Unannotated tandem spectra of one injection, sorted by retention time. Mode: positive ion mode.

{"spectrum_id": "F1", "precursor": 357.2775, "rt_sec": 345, "mz": [123.115, 133.100, 135.120, 147.114, 149.131, 151.113, 161.130, 163.151, 179.109, 181.122, 201.162, 203.183, 221.150, 229.156, 243.210, 251.124, 251.152, 261.180, 277.184, 305.245, 319.233, 322.237, 337.210, 339.264, 348.239, 355.179, 355.261, 357.275], "int": [7, 10, 10, 10, 6, 5, 8, 6, 7, 10, 6, 5, 7, 6, 15, 6, 6, 7, 8, 7, 6, 5, 6, 6, 7, 6, 36, 100]}

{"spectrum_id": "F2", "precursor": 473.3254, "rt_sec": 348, "mz": [143.084, 145.102, 147.117, 149.094, 159.115, 161.135, 171.120, 173.130, 175.149, 177.164, 185.132, 189.161, 191.144, 199.152, 201.162, 231.135, 233.154, 409.317, 427.317, 437.308, 439.319, 449.259, 455.340, 457.300, 470.303, 471.305, 471.341, 473.322], "int": [23, 20, 36, 45, 19, 20, 24, 34, 30, 35, 23, 20, 24, 26, 24, 19, 19, 19, 33, 36, 17, 49, 22, 25, 21, 50, 39, 100]}

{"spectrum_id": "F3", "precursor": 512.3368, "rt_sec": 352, "mz": [124.043, 142.090, 145.111, 147.119, 153.090, 171.119, 185.057, 187.151, 195.169, 205.144, 289.188, 433.263, 451.288, 465.242, 475.342, 482.292, 493.242, 494.327, 495.348, 495.369, 496.238, 509.313, 509.359, 509.403, 510.247, 510.338, 510.370, 512.338], "int": [2, 2, 2, 2, 2, 3, 2, 2, 2, 2, 3, 2, 3, 4, 4, 2, 3, 2, 2, 3, 2, 6, 2, 2, 2, 9, 4, 100]}

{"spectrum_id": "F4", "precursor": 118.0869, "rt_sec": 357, "mz": [76.043, 99.046, 100.076, 118.087], "int": [11, 8, 6, 100]}

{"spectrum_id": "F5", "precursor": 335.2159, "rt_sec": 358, "mz": [85.068, 119.086, 127.109, 137.102, 147.113, 152.084, 175.122, 180.101, 204.116, 206.039, 225.111, 227.106, 240.140, 243.125, 272.140, 277.123, 279.230, 280.130, 281.221, 281.254, 285.184, 286.147, 306.166, 307.176, 316.289, 324.178, 333.200, 335.216], "int": [9, 10, 11, 13, 10, 10, 11, 13, 10, 9, 14, 12, 9, 11, 10, 14, 21, 14, 10, 9, 17, 9, 22, 13, 12, 9, 28, 100]}

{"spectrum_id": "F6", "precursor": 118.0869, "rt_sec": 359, "mz": [101.058, 118.087], "int": [5, 100]}

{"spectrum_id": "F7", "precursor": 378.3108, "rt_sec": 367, "mz": [119.085, 124.087, 135.116, 151.115, 280.237, 297.248, 305.294, 306.301, 307.301, 317.295, 332.304, 333.309, 334.323, 335.325, 340.266, 358.281, 378.311], "int": [1, 1, 2, 2, 1, 2, 32, 4, 2, 1, 14, 3, 12, 2, 4, 7, 100]}

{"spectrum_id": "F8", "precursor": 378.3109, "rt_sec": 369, "mz": [121.099, 122.084, 169.104, 173.132, 175.154, 195.136, 201.152, 240.264, 261.222, 279.231, 280.220, 297.245, 305.294, 306.298, 317.301, 325.269, 332.304, 333.310, 334.324, 335.240, 343.283, 353.196, 358.282, 363.274, 371.202, 376.247, 376.283, 378.309], "int": [2, 2, 1, 1, 2, 1, 1, 2, 2, 6, 1, 2, 32, 5, 2, 2, 20, 4, 8, 2, 2, 2, 2, 1, 2, 1, 3, 100]}

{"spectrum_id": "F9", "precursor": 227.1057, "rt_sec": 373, "mz": [117.073, 118.966, 121.065, 123.084, 128.062, 131.002, 135.048, 143.088, 149.041, 149.057, 150.059, 159.074, 163.058, 165.070, 166.079, 167.084, 175.089, 179.087, 194.073, 195.075, 197.089, 200.097, 212.057, 212.087, 219.136, 225.088, 227.105], "int": [2, 2, 5, 4, 2, 4, 3, 10, 2, 2, 3, 4, 3, 4, 3, 7, 4, 4, 3, 9, 3, 3, 5, 4, 3, 3, 100]}

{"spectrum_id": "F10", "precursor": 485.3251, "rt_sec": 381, "mz": [135.119, 145.103, 149.131, 173.134, 175.109, 175.145, 219.135, 233.152, 247.171, 251.169, 287.102, 342.302, 422.314, 423.274, 423.299, 428.330, 433.279, 439.321, 441.345, 446.676, 451.290, 461.188, 467.311, 469.298, 470.294, 482.353, 483.315, 483.360], "int": [21, 45, 20, 21, 20, 25, 19, 45, 36, 19, 20, 43, 24, 21, 26, 22, 22, 66, 19, 19, 31, 30, 35, 100, 21, 20, 59, 26]}

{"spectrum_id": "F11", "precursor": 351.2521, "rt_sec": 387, "mz": [91.056, 95.087, 123.121, 128.070, 132.058, 170.066, 171.094, 175.154, 219.191, 235.134, 236.170, 259.199, 267.206, 275.207, 277.211, 287.242, 289.154, 290.144, 293.207, 308.240, 324.257, 330.173, 335.252, 343.238, 349.195, 349.232, 349.273, 351.252], "int": [29, 20, 16, 16, 18, 20, 23, 15, 15, 16, 19, 44, 22, 17, 16, 17, 31, 23, 16, 18, 31, 16, 26, 17, 16, 30, 100, 65]}

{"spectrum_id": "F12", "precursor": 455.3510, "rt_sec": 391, "mz": [109.102, 119.087, 121.102, 133.103, 135.116, 147.116, 149.136, 161.133, 163.146, 173.125, 187.150, 189.161, 191.180, 201.163, 203.176, 219.170, 221.188, 229.192, 233.186, 261.186, 265.181, 425.343, 437.340, 437.367, 439.322, 439.354, 453.331, 455.348], "int": [17, 17, 27, 15, 15, 12, 17, 18, 12, 15, 20, 25, 22, 27, 26, 16, 11, 11, 13, 11, 13, 14, 21, 17, 12, 24, 11, 100]}

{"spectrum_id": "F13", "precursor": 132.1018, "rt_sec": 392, "mz": [74.975, 86.098, 87.096, 112.030, 113.964, 120.026, 132.103], "int": [5, 95, 5, 5, 4, 7, 100]}

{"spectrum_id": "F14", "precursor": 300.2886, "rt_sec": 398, "mz": [81.067, 95.087, 107.090, 109.100, 111.043, 119.083, 121.104, 177.089, 190.104, 216.128, 217.122, 225.124, 235.202, 248.117, 250.253, 253.218, 265.273, 266.155, 278.150, 280.262, 281.153, 281.269, 282.276, 283.282, 289.690, 291.688, 298.275, 300.286], "int": [5, 6, 10, 9, 5, 6, 8, 7, 5, 5, 6, 5, 6, 5, 9, 10, 5, 5, 5, 48, 5, 24, 47, 13, 6, 7, 11, 100]}

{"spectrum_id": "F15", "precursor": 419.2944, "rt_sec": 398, "mz": [81.070, 83.087, 95.089, 116.018, 133.103, 144.011, 145.099, 147.116, 157.098, 162.023, 199.148, 206.126, 229.190, 237.182, 299.243, 301.178, 333.156, 358.280, 359.276, 399.330, 400.306, 401.319, 402.262, 403.242, 403.273, 417.272, 417.330, 419.292], "int": [6, 5, 6, 21, 18, 17, 6, 5, 7, 100, 8, 5, 9, 6, 8, 6, 5, 9, 6, 11, 5, 6, 33, 6, 16, 6, 5, 53]}

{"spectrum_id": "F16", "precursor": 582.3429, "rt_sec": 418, "mz": [81.072, 146.060, 147.066, 147.117, 155.010, 174.054, 177.162, 192.064, 193.071, 203.183, 215.178, 227.177, 245.152, 245.226, 263.237, 337.278, 355.263, 356.262, 357.266, 373.269, 439.344, 515.305, 546.333, 564.330, 579.298, 579.338, 579.364, 580.410], "int": [6, 44, 9, 6, 13, 28, 5, 100, 7, 5, 6, 6, 5, 4, 8, 13, 32, 7, 4, 7, 5, 4, 4, 9, 9, 6, 6, 4]}

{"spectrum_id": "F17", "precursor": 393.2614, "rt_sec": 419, "mz": [391.245, 393.259], "int": [100, 81]}

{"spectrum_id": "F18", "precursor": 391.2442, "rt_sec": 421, "mz": [81.072, 93.076, 119.088, 123.872, 128.075, 129.107, 131.119, 133.077, 147.097, 148.116, 149.130, 151.115, 154.119, 157.082, 163.112, 177.122, 277.096, 305.722, 341.273, 348.293, 351.191, 360.267, 363.783, 371.268, 372.253, 383.823, 389.266, 391.243], "int": [1, 1, 1, 1, 1, 1, 1, 1, 1, 1, 2, 1, 1, 1, 1, 1, 1, 1, 1, 1, 1, 1, 1, 1, 1, 1, 5, 100]}

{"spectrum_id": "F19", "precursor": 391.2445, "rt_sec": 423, "mz": [79.056, 95.091, 131.116, 135.116, 152.111, 153.042, 155.120, 156.070, 158.998, 161.133, 177.007, 189.169, 220.140, 243.168, 292.134, 313.135, 332.292, 340.205, 347.201, 358.139, 358.704, 359.709, 366.205, 379.760, 389.220, 389.274, 389.321, 391.244], "int": [2, 2, 4, 2, 2, 2, 2, 2, 4, 2, 2, 2, 2, 2, 2, 2, 2, 2, 4, 2, 2, 3, 2, 2, 2, 3, 3, 100]}

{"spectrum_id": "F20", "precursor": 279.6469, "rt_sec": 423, "mz": [81.073, 83.087, 95.086, 104.109, 118.919, 122.103, 125.002, 127.140, 136.932, 139.027, 152.009, 154.940, 161.970, 168.041, 172.954, 179.896, 184.070, 186.074, 190.964, 210.972, 216.971, 228.976, 240.096, 246.983, 249.120, 250.112, 264.270, 273.137], "int": [53, 20, 39, 36, 32, 21, 32, 37, 71, 28, 21, 62, 23, 20, 35, 20, 100, 32, 64, 60, 21, 38, 85, 29, 29, 23, 34, 25]}

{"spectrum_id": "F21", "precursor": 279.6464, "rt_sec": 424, "mz": [79.055, 83.087, 95.083, 103.878, 109.101, 117.076, 118.917, 123.115, 125.000, 131.084, 135.118, 136.932, 137.133, 152.008, 154.096, 154.941, 184.072, 209.155, 210.968, 216.980, 225.185, 228.975, 240.102, 244.212, 246.992, 248.962, 249.111, 260.089], "int": [39, 61, 77, 35, 29, 38, 30, 72, 41, 32, 38, 100, 58, 30, 36, 43, 53, 36, 55, 47, 41, 80, 93, 31, 55, 36, 41, 38]}

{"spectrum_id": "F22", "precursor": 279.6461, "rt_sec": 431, "mz": [86.100, 104.107, 105.113, 112.990, 118.922, 121.025, 125.002, 130.998, 149.011, 160.020, 162.946, 163.150, 167.018, 167.041, 172.950, 184.073, 186.059, 190.050, 198.971, 210.965, 213.108, 228.985, 240.096, 246.984, 271.136], "int": [23, 100, 13, 30, 19, 11, 34, 36, 14, 9, 14, 13, 10, 17, 23, 100, 10, 11, 26, 14, 10, 23, 15, 12, 11]}

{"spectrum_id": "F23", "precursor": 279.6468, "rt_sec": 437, "mz": [104.110, 123.115, 125.000, 136.053, 136.930, 154.940, 158.037, 163.941, 167.042, 172.950, 180.956, 184.074, 185.079, 189.161, 190.987, 192.950, 210.952, 228.973, 232.174, 236.168, 237.991, 241.985, 258.851, 259.130, 267.742], "int": [44, 29, 22, 20, 38, 37, 20, 32, 59, 44, 44, 100, 26, 20, 29, 19, 25, 32, 26, 20, 19, 36, 32, 29, 26]}

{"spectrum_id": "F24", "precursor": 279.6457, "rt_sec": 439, "mz": [81.070, 83.087, 86.097, 95.086, 97.095, 98.985, 104.108, 105.071, 117.064, 133.106, 136.928, 138.059, 149.014, 151.112, 154.948, 183.971, 184.072, 235.099, 243.214, 249.107, 255.025, 258.037, 264.270, 268.127, 270.825, 271.164], "int": [60, 35, 43, 45, 33, 39, 45, 37, 36, 31, 100, 42, 43, 43, 58, 54, 99, 57, 32, 35, 48, 32, 39, 77, 32, 64]}

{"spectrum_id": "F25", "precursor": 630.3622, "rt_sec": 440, "mz": [76.077, 127.037, 155.106, 168.083, 207.001, 256.128, 277.099, 281.024, 300.082, 301.074, 317.065, 318.061, 323.099, 338.286, 370.249, 407.730, 415.206, 449.204, 449.441, 478.776, 489.321, 591.332, 612.345, 627.329, 627.404, 627.567, 628.417, 630.360], "int": [4, 2, 2, 2, 3, 2, 2, 2, 17, 1, 3, 2, 2, 1, 2, 2, 1, 2, 2, 2, 2, 2, 3, 2, 4, 2, 3, 100]}

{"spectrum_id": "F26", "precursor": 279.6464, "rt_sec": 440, "mz": [81.072, 83.086, 85.101, 95.087, 113.003, 114.044, 125.001, 125.096, 131.008, 135.121, 139.031, 149.017, 151.127, 154.940, 156.037, 159.119, 167.103, 172.955, 173.136, 180.959, 184.071, 190.960, 213.088, 241.093, 246.983, 249.128, 258.125, 265.237], "int": [74, 46, 43, 53, 54, 40, 75, 53, 39, 42, 43, 46, 46, 79, 51, 62, 40, 65, 53, 71, 100, 46, 53, 47, 47, 44, 43, 44]}

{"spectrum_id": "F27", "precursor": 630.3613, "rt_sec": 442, "mz": [98.983, 138.070, 156.042, 177.063, 184.071, 207.004, 248.111, 284.189, 299.215, 300.083, 300.286, 301.294, 315.193, 317.064, 327.288, 385.279, 392.125, 402.349, 490.276, 536.222, 612.355, 627.361, 627.471, 628.315, 628.351, 628.385, 628.420, 630.365], "int": [3, 3, 3, 3, 8, 4, 3, 3, 3, 13, 7, 3, 4, 5, 3, 5, 4, 3, 4, 3, 5, 4, 3, 3, 3, 4, 3, 100]}

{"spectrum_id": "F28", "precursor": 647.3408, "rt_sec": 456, "mz": [98.985, 155.012, 171.006, 173.018, 207.004, 243.026, 245.042, 281.039, 317.064, 318.065, 629.329], "int": [10, 5, 8, 7, 18, 7, 4, 15, 100, 8, 8]}

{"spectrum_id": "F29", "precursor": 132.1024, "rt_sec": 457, "mz": [86.064, 86.098, 99.021, 132.102], "int": [6, 100, 6, 76]}

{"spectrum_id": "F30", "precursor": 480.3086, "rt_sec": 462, "mz": [86.098, 104.107, 125.000, 155.011, 181.027, 184.073, 240.101, 308.294, 313.275, 339.288, 340.292, 419.257, 462.297, 463.301, 480.312], "int": [7, 72, 18, 7, 6, 51, 9, 15, 10, 95, 23, 6, 21, 7, 100]}

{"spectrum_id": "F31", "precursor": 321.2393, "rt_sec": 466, "mz": [79.056, 94.073, 109.088, 117.065, 125.133, 128.081, 129.071, 130.086, 156.937, 165.127, 165.170, 172.131, 179.150, 193.102, 200.007, 201.161, 211.206, 214.127, 225.127, 231.205, 262.720, 263.142, 265.251, 283.259, 295.068, 301.214, 304.270, 321.238], "int": [6, 5, 6, 6, 5, 6, 5, 5, 5, 5, 8, 6, 6, 6, 6, 8, 11, 6, 5, 6, 6, 6, 12, 9, 6, 6, 6, 100]}

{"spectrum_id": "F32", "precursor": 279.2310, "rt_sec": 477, "mz": [81.068, 95.087, 97.100, 111.122, 119.082, 125.134, 135.116, 137.100, 139.150, 149.133, 165.163, 167.141, 169.124, 173.132, 179.139, 197.150, 213.120, 221.224, 226.215, 229.103, 234.136, 238.146, 245.228, 261.224, 263.233, 264.243, 277.217, 279.230], "int": [10, 10, 21, 7, 7, 10, 7, 9, 8, 14, 7, 7, 7, 7, 9, 6, 7, 6, 6, 6, 8, 7, 9, 15, 21, 8, 8, 100]}

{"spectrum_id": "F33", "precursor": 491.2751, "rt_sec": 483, "mz": [95.083, 121.100, 133.101, 155.007, 159.075, 176.992, 189.168, 191.047, 192.057, 195.002, 218.052, 221.013, 229.053, 248.023, 251.001, 251.026, 265.256, 287.229, 339.285, 340.286, 368.136, 399.231, 417.244, 419.259, 475.276, 488.285, 489.342, 491.273], "int": [2, 2, 2, 4, 2, 17, 2, 5, 3, 9, 2, 2, 2, 4, 4, 14, 3, 2, 11, 2, 2, 5, 4, 3, 3, 2, 6, 100]}

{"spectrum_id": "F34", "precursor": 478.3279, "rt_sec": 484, "mz": [104.109, 132.102, 136.119, 155.011, 165.092, 166.056, 184.072, 192.078, 203.180, 230.080, 270.153, 310.301, 319.194, 327.294, 339.285, 364.681, 372.224, 432.998, 441.299, 442.329, 443.364, 451.256, 459.337, 475.337, 475.378, 476.282, 476.394, 478.326], "int": [16, 14, 7, 8, 15, 6, 11, 7, 8, 6, 7, 7, 7, 6, 11, 8, 6, 7, 35, 12, 7, 6, 9, 16, 7, 7, 63, 100]}

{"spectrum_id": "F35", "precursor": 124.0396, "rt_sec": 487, "mz": [117.957, 124.039], "int": [5, 100]}

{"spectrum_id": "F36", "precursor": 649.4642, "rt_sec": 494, "mz": [116.965, 123.044, 125.134, 155.012, 165.089, 197.129, 211.034, 217.133, 228.976, 266.162, 298.105, 309.018, 335.216, 336.215, 337.232, 351.162, 353.228, 471.340, 471.365, 477.214, 607.008, 631.436, 646.321, 646.412, 646.498, 647.294, 647.447, 649.464], "int": [1, 1, 1, 3, 1, 1, 1, 1, 1, 1, 1, 1, 3, 1, 5, 2, 1, 1, 1, 1, 1, 1, 1, 1, 1, 1, 2, 100]}

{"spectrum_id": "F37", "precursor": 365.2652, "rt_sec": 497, "mz": [133.098, 149.016, 149.106, 345.326, 346.328, 363.248, 363.336, 365.265], "int": [3, 2, 5, 14, 4, 39, 30, 100]}

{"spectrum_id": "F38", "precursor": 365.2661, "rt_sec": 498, "mz": [149.108, 164.077, 218.200, 287.193, 345.330, 346.328, 347.254, 347.311, 363.251, 363.295, 363.336, 365.264], "int": [20, 3, 4, 3, 17, 10, 6, 4, 74, 5, 37, 100]}

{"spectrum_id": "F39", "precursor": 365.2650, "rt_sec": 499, "mz": [149.107, 150.110, 153.978, 329.248, 332.275, 345.326, 346.325, 347.332, 363.249, 363.337, 365.264], "int": [15, 11, 3, 3, 3, 23, 5, 4, 80, 52, 100]}

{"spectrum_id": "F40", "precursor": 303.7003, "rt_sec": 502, "mz": [81.070, 125.028, 133.101, 149.136, 154.944, 161.053, 163.149, 179.058, 184.078, 189.162, 191.173, 215.175, 228.995, 233.153, 242.161, 260.171, 263.177, 272.181, 281.188, 289.690, 291.168, 292.192, 292.695, 293.197, 296.844, 299.672, 300.178, 301.198], "int": [6, 5, 5, 5, 8, 6, 7, 6, 8, 7, 8, 5, 5, 12, 7, 11, 5, 15, 21, 10, 7, 100, 52, 16, 5, 5, 9, 23]}

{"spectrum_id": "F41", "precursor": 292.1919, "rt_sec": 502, "mz": [79.053, 93.072, 97.993, 109.106, 125.029, 133.098, 152.010, 154.940, 156.036, 157.016, 161.136, 167.044, 184.065, 188.921, 218.126, 233.159, 240.134, 252.235, 253.156, 255.728, 260.179, 267.215, 270.152, 272.186, 273.145, 290.158, 290.198, 292.191], "int": [28, 27, 24, 53, 29, 28, 28, 39, 36, 26, 28, 27, 28, 32, 29, 31, 30, 30, 26, 36, 78, 28, 38, 82, 37, 50, 27, 100]}

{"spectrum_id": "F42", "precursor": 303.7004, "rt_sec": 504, "mz": [88.039, 95.087, 97.992, 118.920, 136.931, 156.045, 173.131, 184.072, 190.105, 215.116, 257.108, 260.174, 264.836, 269.171, 272.186, 281.190, 281.787, 283.168, 283.200, 289.688, 290.194, 291.180, 291.681, 292.193, 292.688, 293.199, 299.676, 301.196], "int": [14, 21, 18, 16, 10, 12, 14, 12, 12, 10, 10, 25, 14, 12, 19, 20, 13, 14, 15, 23, 12, 26, 17, 100, 52, 12, 19, 12]}

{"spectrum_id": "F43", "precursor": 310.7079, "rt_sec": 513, "mz": [97.991, 240.162, 249.167, 264.266, 292.264, 293.270, 294.274, 299.201, 299.700, 301.192, 308.206, 309.125, 309.198], "int": [5, 21, 7, 6, 100, 18, 6, 16, 18, 5, 10, 4, 4]}

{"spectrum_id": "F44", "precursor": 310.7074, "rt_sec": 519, "mz": [97.992, 111.115, 116.005, 117.020, 121.066, 121.105, 123.117, 147.118, 164.898, 191.178, 223.048, 231.160, 240.163, 249.172, 264.269, 266.164, 273.148, 287.690, 289.687, 290.701, 292.261, 293.261, 296.700, 297.209, 299.200, 299.700, 301.191, 309.135], "int": [9, 7, 9, 6, 7, 9, 14, 6, 6, 7, 6, 6, 21, 8, 6, 7, 6, 9, 9, 9, 100, 16, 27, 7, 25, 31, 8, 17]}

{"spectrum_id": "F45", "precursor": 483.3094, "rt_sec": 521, "mz": [95.084, 98.988, 121.101, 135.118, 149.131, 155.011, 159.115, 163.145, 173.020, 175.147, 189.161, 203.175, 215.178, 219.174, 227.178, 229.048, 233.191, 245.187, 409.274, 423.365, 424.366, 439.360, 441.372, 442.380, 443.373, 480.351, 481.364, 483.308], "int": [7, 7, 10, 9, 10, 66, 9, 16, 18, 9, 15, 9, 8, 9, 9, 32, 8, 8, 22, 29, 12, 10, 100, 31, 8, 8, 18, 43]}

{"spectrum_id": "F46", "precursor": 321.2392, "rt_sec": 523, "mz": [81.074, 109.102, 111.113, 113.968, 135.115, 141.985, 147.123, 151.111, 167.025, 169.070, 187.032, 191.182, 203.183, 213.077, 213.128, 222.856, 228.160, 234.086, 244.128, 261.255, 270.161, 281.134, 291.681, 296.181, 300.911, 317.193, 319.312, 321.238], "int": [7, 4, 3, 4, 6, 3, 5, 10, 7, 4, 4, 6, 4, 3, 4, 4, 4, 5, 3, 3, 3, 3, 4, 4, 4, 3, 9, 100]}

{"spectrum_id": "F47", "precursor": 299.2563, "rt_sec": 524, "mz": [81.072, 89.062, 93.070, 95.085, 97.095, 109.102, 111.120, 113.094, 141.128, 147.115, 181.157, 191.145, 191.173, 197.091, 219.189, 227.095, 239.147, 245.223, 248.158, 259.162, 263.233, 279.231, 281.236, 282.245, 286.902, 287.194, 288.164, 299.255], "int": [23, 13, 15, 27, 14, 22, 17, 9, 15, 12, 15, 10, 10, 10, 10, 10, 18, 14, 14, 18, 13, 11, 15, 12, 14, 25, 11, 100]}

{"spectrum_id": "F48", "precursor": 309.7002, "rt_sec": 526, "mz": [95.088, 109.104, 111.082, 139.019, 147.120, 153.128, 171.114, 172.121, 175.151, 181.102, 203.178, 227.176, 231.187, 239.156, 248.160, 257.164, 264.263, 266.161, 266.252, 287.193, 292.260, 295.687, 297.831, 298.192, 298.695, 299.196, 307.197, 307.695], "int": [18, 9, 11, 18, 12, 12, 12, 9, 11, 10, 10, 11, 12, 33, 64, 18, 10, 16, 11, 11, 23, 20, 9, 100, 79, 29, 10, 18]}

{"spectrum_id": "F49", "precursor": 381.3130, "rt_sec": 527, "mz": [81.074, 111.042, 119.087, 126.056, 139.114, 149.131, 159.122, 163.111, 189.163, 193.160, 205.147, 229.199, 237.123, 241.192, 243.210, 249.121, 261.112, 273.216, 273.267, 285.224, 294.232, 308.245, 361.371, 379.209, 379.274, 379.317, 379.359, 381.310], "int": [11, 10, 31, 11, 15, 19, 16, 14, 37, 16, 14, 35, 14, 15, 14, 10, 11, 10, 13, 12, 11, 15, 11, 20, 12, 11, 21, 100]}

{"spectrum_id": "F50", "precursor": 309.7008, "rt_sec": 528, "mz": [95.088, 145.100, 161.134, 176.159, 177.163, 188.129, 230.148, 233.160, 248.163, 249.171, 252.156, 275.182, 286.686, 287.699, 292.266, 293.264, 295.249, 295.688, 296.185, 297.186, 297.686, 298.194, 298.694, 299.189, 300.189, 307.193, 307.706, 309.701], "int": [14, 15, 15, 14, 20, 14, 23, 18, 19, 12, 12, 12, 21, 18, 17, 16, 12, 12, 21, 55, 19, 100, 36, 14, 16, 15, 13, 17]}

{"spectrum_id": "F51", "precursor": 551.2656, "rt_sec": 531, "mz": [177.045, 184.074, 267.124, 313.273, 391.154, 392.191, 393.203, 407.225, 413.207, 419.188, 421.202, 421.229, 422.243, 423.248, 435.222, 448.403, 449.237, 450.228, 451.249, 463.215, 495.264, 496.277, 522.234, 523.257, 524.295, 548.272, 549.339, 551.262], "int": [3, 4, 3, 23, 2, 3, 4, 5, 2, 3, 3, 3, 3, 7, 3, 2, 3, 3, 8, 3, 4, 3, 3, 16, 3, 4, 3, 100]}

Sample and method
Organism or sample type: Mus musculus
Mass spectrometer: maXis
Sample: antibiotics: none; extract: ethanol-water (9:1); time: 2-3 months; material: feces; treatment: normal chow diet; method: reverse phase C18, ESI positive, maXis Impact HD; strain: FVB
Dataset: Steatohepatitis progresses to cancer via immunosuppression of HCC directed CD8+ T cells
